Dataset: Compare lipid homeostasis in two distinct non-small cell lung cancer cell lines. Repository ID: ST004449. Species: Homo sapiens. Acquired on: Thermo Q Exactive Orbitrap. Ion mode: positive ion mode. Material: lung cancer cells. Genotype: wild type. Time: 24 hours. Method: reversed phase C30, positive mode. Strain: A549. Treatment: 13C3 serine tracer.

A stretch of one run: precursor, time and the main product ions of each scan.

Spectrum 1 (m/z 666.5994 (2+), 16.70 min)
<mz>83.0854 100.1120 101.1152 117.1385 118.1417 364.3572 365.3604 366.3723 367.3758 381.3832 382.3869 383.3993 384.4025 648.6466</mz>
<relInt>6 100 16 24 4 12 15 12 13 43 64 42 66 65</relInt>

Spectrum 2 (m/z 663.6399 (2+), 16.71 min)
<mz>83.0855 91.9978 100.1121 117.1386 364.3564 381.3835 645.6293</mz>
<relInt>5 4 62 14 24 100 33</relInt>

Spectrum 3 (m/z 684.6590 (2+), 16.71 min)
<mz>100.1122 101.1157 105.0698 117.0698 131.0854 145.1015 355.2979 356.3036 365.3634 382.3854 383.3909 384.3261 384.3919 385.3294 401.3545 402.3553 648.6392 666.6012</mz>
<relInt>22 10 41 23 30 11 10 11 8 28 22 79 10 100 18 33 35 7</relInt>

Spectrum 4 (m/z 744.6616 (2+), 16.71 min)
<mz>59.0606 60.0810 105.0699 117.0697 122.0965 131.0850 145.1015 187.1484 355.2975 382.3105 384.3258 386.3409 399.3352 401.3535 403.3678 417.3463 663.5767 667.6129</mz>
<relInt>8 18 68 9 13 18 8 6 13 9 94 100 11 45 31 10 12 13</relInt>

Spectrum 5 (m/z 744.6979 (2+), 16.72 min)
<mz>60.0810 105.0699 117.0700 122.0964 131.0857 145.1011 355.2987 367.3011 382.3105 384.3257 386.3412 399.3373 400.3167 401.3511 403.3673 417.3456 663.5820 667.6082</mz>
<relInt>16 52 11 9 15 7 13 5 8 94 100 14 5 50 21 8 8 8</relInt>

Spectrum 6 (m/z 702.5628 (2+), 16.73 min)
<mz>105.0698 117.0698 118.0733 122.0961 131.0854 145.1013 184.0735 187.1488 355.2990 356.3022 358.3100 375.3367 384.3257 385.3291 401.3523 402.3561 639.5806 666.5992</mz>
<relInt>60 21 6 7 28 8 11 6 18 13 69 18 100 97 47 40 7 12</relInt>

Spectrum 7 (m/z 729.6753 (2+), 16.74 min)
<mz>81.0699 95.0856 105.0699 117.0698 122.0964 131.0855 145.1012 159.1169 355.2979 356.3027 384.3260 385.3292 386.3410 401.3530 402.3555 412.3571 429.3833 666.5978</mz>
<relInt>6 6 44 27 6 34 10 6 17 8 100 81 10 44 32 40 18 9</relInt>

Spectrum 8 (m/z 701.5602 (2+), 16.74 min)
<mz>105.0699 117.0698 131.0854 145.1013 184.0732 355.2990 367.2997 384.3256 401.3520 665.5975</mz>
<relInt>23 13 17 6 12 14 7 100 49 8</relInt>

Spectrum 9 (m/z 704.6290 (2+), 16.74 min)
<mz>105.0698 106.0734 117.0698 131.0857 132.0892 184.0733 358.3107 359.3138 360.3167 376.3384 384.3256 385.3290 386.3328 387.3353 402.3560 403.3578 641.5865 704.6370</mz>
<relInt>65 24 15 20 17 100 39 73 36 19 29 86 72 19 29 34 17 37</relInt>

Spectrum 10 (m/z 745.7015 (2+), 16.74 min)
<mz>60.0808 105.0698 106.0732 117.0699 122.0962 131.0854 145.1009 184.0738 384.3257 385.3284 386.3411 387.3448 401.3530 402.3552 403.3663 404.3696 664.5745 665.5943</mz>
<relInt>12 60 11 14 11 19 8 8 100 47 55 58 56 23 11 13 9 15</relInt>

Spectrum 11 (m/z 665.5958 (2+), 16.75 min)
<mz>83.0856 100.1120 117.1385 364.3561 366.3725 381.3837 383.3992 384.3260 647.6445</mz>
<relInt>6 100 19 24 22 93 96 5 69</relInt>

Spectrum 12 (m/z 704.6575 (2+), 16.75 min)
<mz>105.0700 106.0735 117.0701 118.0732 131.0856 184.0734 185.0775 358.3091 359.3133 360.3173 384.3263 385.3289 386.3328 387.3346 401.3529 402.3558 403.3580 641.5854</mz>
<relInt>41 16 10 10 11 100 18 28 56 34 34 65 66 15 11 26 25 10</relInt>

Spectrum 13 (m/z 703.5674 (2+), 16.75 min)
<mz>105.0699 106.0733 117.0698 122.0963 131.0855 184.0735 356.3018 358.3100 359.3132 375.3377 376.3401 384.3255 385.3289 386.3323 401.3521 402.3551 403.3593 667.6036</mz>
<relInt>53 13 17 9 21 51 15 49 52 11 17 50 100 44 26 45 17 13</relInt>

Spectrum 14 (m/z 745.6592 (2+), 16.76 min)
<mz>60.0809 105.0698 106.0734 117.0695 122.0964 131.0860 355.2973 356.3001 384.3251 385.3301 386.3410 387.3444 401.3544 402.3557 403.3684 404.3691 665.5948 674.8633</mz>
<relInt>15 44 8 8 20 14 13 9 100 40 32 50 48 24 12 13 14 8</relInt>

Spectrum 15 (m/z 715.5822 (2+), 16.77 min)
<mz>59.0605 91.9907 105.0698 155.3493 183.2665 267.0247 332.5814 349.8220 356.2943 384.3246 385.3273 386.3422 387.3446 398.3424 400.4351 402.3593 474.0215 715.5810</mz>
<relInt>6 6 8 3 3 4 3 3 4 9 7 5 5 4 3 4 4 100</relInt>

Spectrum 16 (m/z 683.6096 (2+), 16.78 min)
<mz>100.1120 101.1154 105.0698 117.0697 117.1384 131.0854 145.1011 355.2990 364.3573 365.3600 366.3644 381.3834 382.3866 383.3898 384.3255 386.3391 401.3524 647.6345</mz>
<relInt>38 11 30 17 8 18 7 13 7 13 8 28 60 43 100 6 31 67</relInt>

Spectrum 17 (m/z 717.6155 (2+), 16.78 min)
<mz>105.0698 111.0916 117.0700 122.0963 131.0853 358.3111 359.3131 372.3265 373.3286 382.3097 384.3260 385.3294 386.3415 387.3445 399.3377 401.3516 402.3559 417.3461</mz>
<relInt>100 13 16 23 28 14 17 33 28 14 94 44 47 60 13 42 23 18</relInt>

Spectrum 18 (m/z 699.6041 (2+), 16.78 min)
<mz>105.0699 117.0698 131.0858 140.7784 140.7891 145.1011 159.7155 169.1013 226.2257 328.9162 348.2166 355.2990 382.3084 384.3263 399.3339 401.3516 417.3433 624.6172</mz>
<relInt>69 11 18 10 9 17 9 10 10 10 9 10 41 100 22 32 13 16</relInt>

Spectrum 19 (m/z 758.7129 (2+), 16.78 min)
<mz>74.0964 94.1950 105.0699 107.9737 115.5447 131.0860 273.0330 354.8021 358.5892 365.0326 384.3249 386.3427 401.3519 414.3740 522.8566 612.2464 695.2829 764.6548</mz>
<relInt>100 5 17 5 5 6 5 5 5 5 28 6 14 33 6 6 5 5</relInt>

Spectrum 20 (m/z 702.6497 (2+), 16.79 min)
<mz>105.0698 106.0730 117.0698 122.0964 131.0855 145.1011 184.0734 355.2988 356.3027 358.3099 367.2982 375.3364 384.3255 385.3288 401.3517 402.3555 639.5872 666.6010</mz>
<relInt>46 5 18 8 24 10 25 15 12 59 5 15 100 89 42 38 6 12</relInt>

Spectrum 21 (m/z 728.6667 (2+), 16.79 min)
<mz>105.0697 117.0697 122.0964 131.0855 143.0857 145.1012 355.2987 384.3255 386.3408 401.3521 665.5967</mz>
<relInt>29 13 4 16 5 7 16 100 13 50 9</relInt>

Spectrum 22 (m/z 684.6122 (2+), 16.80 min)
<mz>100.1122 101.1153 105.0698 106.0732 117.0698 131.0854 145.1011 355.2985 356.3011 382.3857 383.3900 384.3258 384.3904 385.3287 386.3415 401.3523 402.3568 648.6379</mz>
<relInt>20 11 44 10 23 32 9 11 10 27 28 73 10 100 12 25 30 35</relInt>

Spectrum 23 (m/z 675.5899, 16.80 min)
<mz>259.3115 271.3121 289.3220</mz>
<relInt>12 100 7</relInt>

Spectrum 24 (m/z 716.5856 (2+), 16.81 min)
<mz>60.0809 105.0698 117.0697 122.0964 131.0852 145.1007 355.2981 358.3094 370.3109 372.3256 375.3369 384.3253 386.3408 389.3518 401.3521 403.3689 667.6100 716.5850</mz>
<relInt>4 68 11 10 16 5 13 23 5 48 5 91 100 7 46 24 8 46</relInt>

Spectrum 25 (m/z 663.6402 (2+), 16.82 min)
<mz>100.1121 117.1385 364.3567 379.3692 381.3838 383.3991 495.2650 645.6272</mz>
<relInt>57 13 24 5 100 6 7 35</relInt>

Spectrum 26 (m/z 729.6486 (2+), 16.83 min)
<mz>105.0698 117.0698 122.0966 131.0855 132.0891 145.1008 201.1633 355.3006 356.2991 384.3260 385.3287 386.3404 387.3435 401.3522 402.3558 412.3562 429.3834 666.5996</mz>
<relInt>47 25 10 33 5 12 6 14 12 100 65 18 9 51 29 36 18 10</relInt>

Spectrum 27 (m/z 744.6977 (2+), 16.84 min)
<mz>59.0606 60.0809 105.0698 117.0699 122.0963 131.0857 145.1009 184.0736 355.2996 382.3082 384.3259 386.3412 399.3366 401.3522 403.3680 417.3457 663.5860 667.6069</mz>
<relInt>11 15 47 10 9 13 5 5 11 10 81 100 8 41 27 5 5 9</relInt>

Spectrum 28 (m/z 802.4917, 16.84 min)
<mz>86.0963 184.0733</mz>
<relInt>7 100</relInt>

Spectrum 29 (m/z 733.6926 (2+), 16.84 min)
<mz>105.0697 106.0732 117.0699 131.0853 355.2985 356.3018 384.3253 385.3288 386.3341 387.3434 388.3473 389.3498 401.3527 402.3560 403.3596 404.3689 405.3758 666.5936</mz>
<relInt>46 22 18 18 10 14 68 100 33 37 36 11 36 59 14 15 9 22</relInt>

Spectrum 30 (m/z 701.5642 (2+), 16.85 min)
<mz>105.0698 117.0697 131.0853 145.1010 184.0733 355.2991 367.2968 384.3255 401.3521 665.5971</mz>
<relInt>22 13 17 6 19 15 5 100 42 7</relInt>

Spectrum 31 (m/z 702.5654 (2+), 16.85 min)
<mz>105.0699 106.0731 117.0698 122.0962 131.0856 132.0890 145.1008 173.1324 184.0733 355.3000 356.3028 358.3098 375.3361 384.3257 385.3289 401.3519 402.3554 666.6025</mz>
<relInt>52 6 21 8 27 7 10 5 25 13 11 61 14 100 89 43 41 13</relInt>

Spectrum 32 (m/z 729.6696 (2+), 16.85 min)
<mz>91.9915 105.0697 117.0697 122.0963 131.0853 145.1014 187.1481 355.2978 356.3013 384.3258 385.3293 386.3429 387.3448 401.3509 402.3555 412.3569 429.3850 666.6005</mz>
<relInt>6 49 25 8 27 10 6 18 8 100 58 23 14 41 32 36 18 11</relInt>

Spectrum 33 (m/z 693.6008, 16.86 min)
<mz>259.3123 271.3121 289.3232 513.5352</mz>
<relInt>7 100 12 6</relInt>

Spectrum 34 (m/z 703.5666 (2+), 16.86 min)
<mz>105.0698 106.0733 117.0699 122.0961 131.0852 145.1011 184.0733 356.3039 358.3094 359.3132 375.3375 376.3369 384.3256 385.3293 386.3321 401.3517 402.3556 403.3586</mz>
<relInt>59 15 17 12 22 14 84 16 51 55 11 11 55 100 47 21 47 22</relInt>

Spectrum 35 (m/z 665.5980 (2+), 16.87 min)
<mz>83.0855 100.1120 117.1385 364.3568 366.3723 381.3835 383.3990 647.6444</mz>
<relInt>5 93 22 22 24 100 94 71</relInt>

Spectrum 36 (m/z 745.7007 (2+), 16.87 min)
<mz>59.0605 60.0809 105.0700 106.0730 117.0696 122.0960 131.0856 184.0727 355.2986 384.3265 385.3288 386.3420 387.3445 401.3542 402.3525 403.3684 404.3683 668.6143</mz>
<relInt>9 17 70 13 15 12 21 13 13 100 52 53 70 63 27 14 17 10</relInt>

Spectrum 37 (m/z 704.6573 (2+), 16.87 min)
<mz>105.0698 106.0731 117.0698 131.0855 132.0890 184.0733 185.0764 358.3093 359.3136 360.3151 376.3387 384.3251 385.3290 386.3321 387.3356 402.3563 403.3588 641.5839</mz>
<relInt>50 15 13 15 10 100 15 25 49 26 12 21 65 58 16 26 24 10</relInt>

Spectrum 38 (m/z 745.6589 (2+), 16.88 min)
<mz>60.0809 105.0698 106.0732 117.0700 131.0855 184.0728 355.2999 356.3034 384.3257 385.3286 386.3405 387.3441 401.3535 402.3575 403.3685 404.3697 665.5932 668.6129</mz>
<relInt>17 57 9 10 19 13 15 9 100 51 46 63 53 24 11 20 20 10</relInt>

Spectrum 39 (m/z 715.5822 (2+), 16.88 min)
<mz>57.7998 59.0606 60.3280 63.8395 78.6235 105.0700 120.7956 132.3026 184.0734 328.7381 342.2776 384.3244 385.3251 386.3417 387.3449 397.7946 715.5800</mz>
<relInt>5 15 5 6 5 19 6 7 8 6 7 16 8 8 18 7 100</relInt>

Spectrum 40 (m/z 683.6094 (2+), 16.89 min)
<mz>100.1119 101.1151 105.0699 117.0697 117.1387 131.0855 145.1006 355.3007 365.3600 366.3653 367.2972 381.3837 382.3868 383.3900 384.3254 386.3428 401.3513 647.6345</mz>
<relInt>42 13 34 13 8 23 8 14 15 9 8 28 64 46 100 10 33 60</relInt>

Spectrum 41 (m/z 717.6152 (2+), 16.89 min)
<mz>105.0698 117.0697 122.0964 131.0855 355.2984 358.3088 359.3129 372.3247 373.3280 384.3258 385.3294 386.3411 387.3448 399.3373 401.3516 402.3560 404.3722 417.3465</mz>
<relInt>100 15 14 29 12 12 14 26 12 84 46 63 62 12 44 24 18 14</relInt>

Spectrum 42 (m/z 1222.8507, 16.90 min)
<mz>91.9980 266.8332 296.8305 356.0244 401.9329 484.3629 519.0870 760.4563 806.3272 1083.3068</mz>
<relInt>100 77 67 85 71 94 85 91 91 84</relInt>

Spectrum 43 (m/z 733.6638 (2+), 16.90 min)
<mz>105.0699 106.0733 117.0698 131.0852 355.2979 356.3025 384.3252 385.3291 386.3355 387.3435 388.3481 389.3493 401.3534 402.3560 403.3585 404.3658 405.3736 666.5970</mz>
<relInt>62 22 14 22 10 15 70 100 42 61 51 20 35 61 15 19 11 18</relInt>

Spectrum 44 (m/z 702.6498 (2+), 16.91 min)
<mz>105.0699 106.0730 117.0697 122.0959 131.0854 132.0889 145.1010 184.0735 355.2994 356.3022 358.3099 368.3017 375.3379 384.3257 385.3290 401.3520 402.3558 666.6002</mz>
<relInt>51 8 22 7 29 7 12 13 18 13 63 6 14 97 100 53 42 15</relInt>

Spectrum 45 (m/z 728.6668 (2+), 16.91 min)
<mz>105.0698 117.0700 122.0963 131.0854 145.1016 355.2997 384.3256 386.3425 401.3520 665.6010</mz>
<relInt>29 14 5 16 8 14 100 13 47 9</relInt>

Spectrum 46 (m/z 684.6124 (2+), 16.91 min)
<mz>100.1122 101.1155 105.0699 117.0697 131.0853 132.0888 145.1008 356.3024 366.3626 382.3858 383.3903 384.3252 384.3911 385.3291 386.3411 401.3521 402.3557 648.6371</mz>
<relInt>21 9 54 25 30 9 13 12 9 29 26 80 12 100 17 16 30 32</relInt>

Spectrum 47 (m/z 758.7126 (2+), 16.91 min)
<mz>58.0652 74.0964 91.9976 105.0698 117.0698 384.3259 386.3408 401.3508 410.3380 414.3720 431.3989 617.2477</mz>
<relInt>5 100 7 16 6 22 6 10 4 21 7 4</relInt>

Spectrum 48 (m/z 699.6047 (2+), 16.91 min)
<mz>55.8290 105.0700 117.0697 122.0962 123.3451 131.0856 143.6894 179.1212 213.8043 237.1278 276.3843 355.2988 382.3105 384.3265 399.3345 401.3525 417.3471 663.5759</mz>
<relInt>11 71 22 27 11 36 13 10 11 13 13 22 38 100 21 46 23 23</relInt>

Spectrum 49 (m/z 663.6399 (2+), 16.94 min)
<mz>100.1120 117.1386 364.3560 379.3674 381.3835 383.3994 439.2021 495.2642 645.6287</mz>
<relInt>61 10 25 9 100 9 7 10 33</relInt>

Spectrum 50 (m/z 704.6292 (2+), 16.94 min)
<mz>105.0697 106.0732 117.0699 131.0857 184.0731 357.3042 358.3080 359.3134 360.3160 376.3386 377.3439 384.3253 385.3291 386.3322 387.3359 402.3543 403.3562 704.6345</mz>
<relInt>73 27 18 18 71 15 34 95 38 17 14 34 100 85 38 39 35 60</relInt>

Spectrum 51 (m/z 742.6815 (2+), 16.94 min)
<mz>58.0654 69.5333 73.7415 90.8831 100.1115 105.0695 117.0691 151.8328 184.0734 304.9569 355.2969 381.3822 384.3261 386.3404 398.3405 401.3517 403.3680 532.2681</mz>
<relInt>94 13 13 13 14 71 17 13 19 14 19 14 97 100 16 43 17 15</relInt>

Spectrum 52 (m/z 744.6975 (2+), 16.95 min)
<mz>59.0606 60.0810 105.0699 117.0697 122.0964 131.0854 145.1012 184.0727 355.2994 367.2969 384.3254 386.3411 399.3369 401.3519 403.3678 667.6156</mz>
<relInt>9 11 40 8 6 10 6 9 10 5 68 100 4 33 24 10</relInt>

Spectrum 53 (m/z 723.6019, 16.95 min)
<mz>91.9911 146.9821 174.0801 206.0553 467.7684 723.6004</mz>
<relInt>2 2 2 3 1 100</relInt>

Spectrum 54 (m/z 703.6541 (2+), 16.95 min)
<mz>105.0698 106.0732 117.0697 131.0854 132.0886 184.0731 356.3030 358.3098 359.3137 375.3357 376.3395 384.3258 385.3291 386.3325 401.3525 402.3558 403.3582 640.5882</mz>
<relInt>55 18 19 23 12 27 14 46 58 14 13 56 100 48 24 50 23 11</relInt>

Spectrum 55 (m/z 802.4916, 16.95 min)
<mz>86.0963 184.0734</mz>
<relInt>8 100</relInt>

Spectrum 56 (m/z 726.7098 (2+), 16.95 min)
<mz>88.3928 100.1120 117.1382 255.4636 356.1708 364.3563 381.3830 645.6292 646.6257</mz>
<relInt>4 44 5 4 4 26 100 63 7</relInt>

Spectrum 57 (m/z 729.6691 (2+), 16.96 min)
<mz>105.0699 117.0699 122.0963 131.0855 132.0889 145.1012 173.1326 355.2988 367.2981 384.3260 385.3293 386.3409 401.3522 402.3556 403.3675 412.3566 429.3845 666.5948</mz>
<relInt>43 27 8 29 7 13 6 15 8 100 52 25 37 25 6 31 13 8</relInt>

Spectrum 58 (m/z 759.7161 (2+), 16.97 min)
<mz>59.0605 74.0964 75.0997 105.0698 188.1790 271.7727 384.3250 385.3289 387.3445 414.3734 415.3768 597.7972 706.8323 748.8080</mz>
<relInt>41 100 11 9 4 4 8 5 6 6 11 5 5 5</relInt>

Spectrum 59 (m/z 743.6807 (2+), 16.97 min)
<mz>52.8081 53.4515 55.1016 58.0654 59.0606 59.8539 67.9210 88.8278 103.4726 105.0696 170.0627 209.0145 384.3263 385.3307 386.3399 387.3446 531.0621</mz>
<relInt>5 5 5 38 100 5 6 6 6 17 7 6 18 17 17 15 7</relInt>

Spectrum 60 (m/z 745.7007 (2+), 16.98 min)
<mz>60.0809 105.0698 106.0732 117.0696 122.0965 131.0855 355.2958 356.3035 384.3258 385.3293 386.3410 387.3443 401.3531 402.3540 403.3679 404.3720 665.5942 668.6143</mz>
<relInt>28 71 13 14 15 17 9 11 85 60 100 100 47 33 24 27 10 12</relInt>
